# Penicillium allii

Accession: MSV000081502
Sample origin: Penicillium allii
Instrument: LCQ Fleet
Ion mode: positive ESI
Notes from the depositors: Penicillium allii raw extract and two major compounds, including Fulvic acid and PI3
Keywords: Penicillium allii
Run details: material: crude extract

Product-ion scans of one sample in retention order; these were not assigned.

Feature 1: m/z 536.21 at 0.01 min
281.14 1645, 297.15 200, 298.91 9721, 358.82 201, 415.19 525, 503.28 7851, 519.25 9999

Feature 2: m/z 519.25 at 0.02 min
238.97 212, 281.20 1182, 283.13 266, 297.17 208, 298.99 9999, 359.06 231, 415.28 716, 503.22 6147

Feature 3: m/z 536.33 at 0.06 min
281.09 1499, 283.15 223, 297.15 213, 298.92 9491, 415.25 384, 503.22 7690, 519.17 9999

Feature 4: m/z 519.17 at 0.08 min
238.96 250, 281.10 1645, 283.06 254, 298.92 9999, 359.07 366, 415.30 1045, 503.29 6083

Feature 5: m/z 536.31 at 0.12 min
281.11 1709, 298.91 9784, 415.20 397, 503.25 8236, 519.20 9999

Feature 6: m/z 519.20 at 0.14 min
238.94 263, 281.16 1271, 282.95 267, 298.93 9999, 358.80 420, 415.32 430, 503.33 7597

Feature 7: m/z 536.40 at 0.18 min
281.11 1610, 297.04 235, 298.91 9726, 415.27 406, 503.32 7441, 519.19 9999

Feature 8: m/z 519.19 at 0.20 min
239.14 236, 281.19 1429, 282.93 310, 298.93 9999, 359.10 218, 415.25 791, 503.29 5790

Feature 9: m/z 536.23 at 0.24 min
281.13 1595, 297.04 212, 298.91 9999, 358.89 257, 415.33 443, 503.21 7255, 519.17 9608

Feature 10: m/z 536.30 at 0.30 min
239.06 248, 281.20 1597, 297.06 205, 298.90 9779, 415.25 418, 503.27 7704, 519.21 9999

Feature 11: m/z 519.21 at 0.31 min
239.01 332, 281.17 1295, 283.10 218, 299.01 9999, 358.88 328, 415.26 787, 503.31 6987

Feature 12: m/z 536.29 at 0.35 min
281.13 1479, 283.10 229, 297.08 263, 298.89 9755, 415.27 345, 503.26 7397, 519.22 9999

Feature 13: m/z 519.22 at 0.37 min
239.01 255, 281.21 1222, 283.07 247, 298.95 9999, 358.90 348, 415.31 665, 503.26 5839

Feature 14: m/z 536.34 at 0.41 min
238.87 221, 281.15 1487, 283.07 201, 298.89 9042, 415.30 445, 503.24 7358, 519.23 9999

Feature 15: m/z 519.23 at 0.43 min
239.05 210, 281.12 1532, 283.10 220, 299.00 9999, 415.19 584, 503.32 5644

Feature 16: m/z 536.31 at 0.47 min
281.14 1456, 283.06 207, 297.10 273, 298.92 9999, 415.22 422, 503.22 7065, 519.20 9682

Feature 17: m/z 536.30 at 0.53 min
281.16 1537, 297.15 240, 298.90 9896, 415.20 482, 503.28 6782, 519.21 9999

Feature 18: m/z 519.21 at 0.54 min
281.20 1378, 282.97 245, 298.99 9999, 415.23 516, 503.33 6586

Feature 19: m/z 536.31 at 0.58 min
281.21 1437, 297.16 240, 298.90 9999, 358.97 203, 415.23 346, 503.31 7475, 519.21 9916

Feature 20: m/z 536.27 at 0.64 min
239.03 257, 281.12 1637, 297.07 229, 298.43 1280, 299.06 9232, 415.22 408, 503.25 8017, 519.20 9999

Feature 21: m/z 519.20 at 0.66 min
281.19 1625, 298.42 1407, 299.08 9999, 415.31 720, 503.30 6894

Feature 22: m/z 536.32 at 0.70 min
238.94 253, 281.17 1489, 297.05 265, 298.98 9545, 415.17 511, 503.23 7338, 519.18 9999

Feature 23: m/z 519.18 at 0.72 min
281.22 1405, 297.12 224, 298.89 9999, 359.04 273, 415.27 691, 503.25 5600

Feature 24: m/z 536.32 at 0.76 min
281.25 1579, 297.08 225, 298.89 9999, 415.24 477, 503.24 7748, 518.69 952, 519.33 9091

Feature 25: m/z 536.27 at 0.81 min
281.11 1575, 297.17 240, 298.96 9901, 415.28 333, 503.20 7690, 519.26 9999

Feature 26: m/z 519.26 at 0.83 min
281.14 2007, 283.18 523, 298.43 1908, 299.04 9999, 415.27 898, 503.25 9984

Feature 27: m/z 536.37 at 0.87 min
281.17 1467, 297.08 282, 298.92 9213, 415.31 381, 503.31 6850, 519.19 9999

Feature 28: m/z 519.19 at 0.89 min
281.12 1749, 282.96 405, 298.34 561, 299.05 9999, 359.03 407, 415.18 854, 503.25 7353

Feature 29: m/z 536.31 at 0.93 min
281.20 1529, 297.10 206, 298.92 9999, 358.85 221, 415.23 472, 503.24 7270, 519.17 9594

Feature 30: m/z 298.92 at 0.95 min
281.20 2429, 282.95 274, 299.02 9999

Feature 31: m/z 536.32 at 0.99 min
281.09 1484, 283.13 224, 297.01 214, 298.92 9540, 415.31 410, 503.26 7328, 519.21 9999

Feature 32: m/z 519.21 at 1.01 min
281.20 1218, 283.17 288, 298.43 1129, 299.06 9999, 415.26 672, 503.24 7397

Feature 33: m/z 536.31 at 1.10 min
281.15 1650, 297.05 245, 298.92 9262, 415.27 453, 503.26 7367, 519.22 9999

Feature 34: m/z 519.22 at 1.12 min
238.98 275, 281.19 1476, 283.06 385, 298.91 9999, 359.01 425, 415.30 561, 503.33 6523

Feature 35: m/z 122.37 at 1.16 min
80.81 501, 89.96 266, 94.91 286, 101.89 6699, 103.96 1015, 104.92 426, 110.66 9999, 119.38 409, 121.99 356

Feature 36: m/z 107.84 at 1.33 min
52.81 796, 77.91 921, 79.90 5024, 107.93 9999

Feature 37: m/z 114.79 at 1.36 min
68.83 1075, 72.91 2450, 73.91 2558, 78.90 1083, 82.84 2915, 86.95 1686, 87.87 1258, 95.92 3200, 96.86 9999, 102.42 1199

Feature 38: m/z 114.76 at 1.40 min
68.87 1963, 71.84 988, 72.92 3820, 73.90 2734, 78.90 1833, 82.86 1677, 86.90 2142, 87.93 1637, 95.91 4482, 96.84 9999

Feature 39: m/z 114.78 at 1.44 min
68.80 1461, 71.95 1471, 72.90 4709, 73.88 5034, 78.96 2446, 82.91 1846, 86.90 2978, 87.82 2130, 95.93 3903, 96.89 9999

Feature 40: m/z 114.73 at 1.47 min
68.92 824, 72.09 1238, 72.83 4423, 73.88 3857, 78.85 2124, 82.92 702, 86.92 2466, 87.92 2759, 95.85 2968, 96.89 9999

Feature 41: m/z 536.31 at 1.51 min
238.95 207, 281.21 1595, 298.91 9999, 415.19 416, 503.33 6938, 519.21 9740

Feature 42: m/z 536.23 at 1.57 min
281.18 1467, 298.97 9999, 358.80 257, 415.16 375, 503.25 7704, 519.20 9550

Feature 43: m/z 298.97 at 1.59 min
281.18 3051, 283.08 281, 299.04 9999

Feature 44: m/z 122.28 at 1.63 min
78.82 1050, 80.83 2104, 89.92 1523, 94.90 868, 101.85 5810, 103.99 5659, 104.93 1791, 110.07 3266, 110.75 9999, 121.93 1636

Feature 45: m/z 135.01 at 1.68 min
72.81 3745, 88.84 9999, 116.94 6747

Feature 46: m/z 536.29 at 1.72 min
238.82 243, 281.20 1633, 297.05 267, 298.44 1175, 299.05 8407, 415.26 370, 503.24 7450, 519.20 9999

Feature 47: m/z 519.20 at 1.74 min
221.08 224, 238.99 276, 281.14 1643, 283.17 239, 298.94 9999, 359.01 377, 415.35 600, 503.32 6410

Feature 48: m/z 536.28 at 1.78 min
281.10 1715, 297.03 249, 298.42 882, 299.06 8100, 358.96 217, 415.30 349, 503.24 7040, 519.24 9999

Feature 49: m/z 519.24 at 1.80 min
281.13 1634, 283.11 281, 298.37 869, 299.02 9999, 358.93 653, 415.28 885, 503.28 5829

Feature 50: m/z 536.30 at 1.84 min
281.09 1698, 297.07 252, 298.98 9999, 415.19 388, 503.22 7031, 519.26 9765

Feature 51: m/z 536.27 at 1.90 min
281.18 1504, 297.11 232, 298.40 1224, 299.07 8969, 415.17 446, 503.30 7514, 519.20 9999

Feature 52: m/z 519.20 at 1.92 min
239.01 224, 281.08 1550, 283.08 238, 298.46 1202, 299.06 9999, 358.79 307, 415.24 890, 503.30 7358

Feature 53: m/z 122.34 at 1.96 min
78.92 458, 80.82 650, 89.91 535, 94.98 469, 101.93 5737, 103.95 1557, 104.87 990, 110.61 9999, 122.00 570

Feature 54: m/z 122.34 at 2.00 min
80.79 1046, 89.95 956, 93.84 497, 94.92 803, 101.90 9999, 103.96 3340, 104.92 2093, 110.12 2285, 110.73 9521, 121.97 1604

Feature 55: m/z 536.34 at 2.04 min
281.19 1299, 298.92 9311, 415.17 387, 503.25 7333, 519.21 9999

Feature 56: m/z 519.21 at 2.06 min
281.21 1212, 283.04 262, 298.89 9999, 359.04 204, 415.21 662, 503.21 6078

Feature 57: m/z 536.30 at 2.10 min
239.00 303, 281.19 1290, 298.92 9999, 415.15 601, 503.20 7402, 519.18 9755

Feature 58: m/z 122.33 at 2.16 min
78.92 781, 80.81 1345, 89.91 671, 94.04 313, 101.88 8217, 103.95 2069, 104.92 1227, 110.04 3689, 110.74 9999, 122.01 911

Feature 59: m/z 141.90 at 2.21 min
97.84 5541, 113.79 9999, 131.80 441

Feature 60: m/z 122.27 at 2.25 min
78.87 862, 80.81 1848, 89.85 763, 93.98 526, 101.82 9398, 103.96 3879, 104.95 1705, 109.97 1307, 110.69 9999, 122.01 935
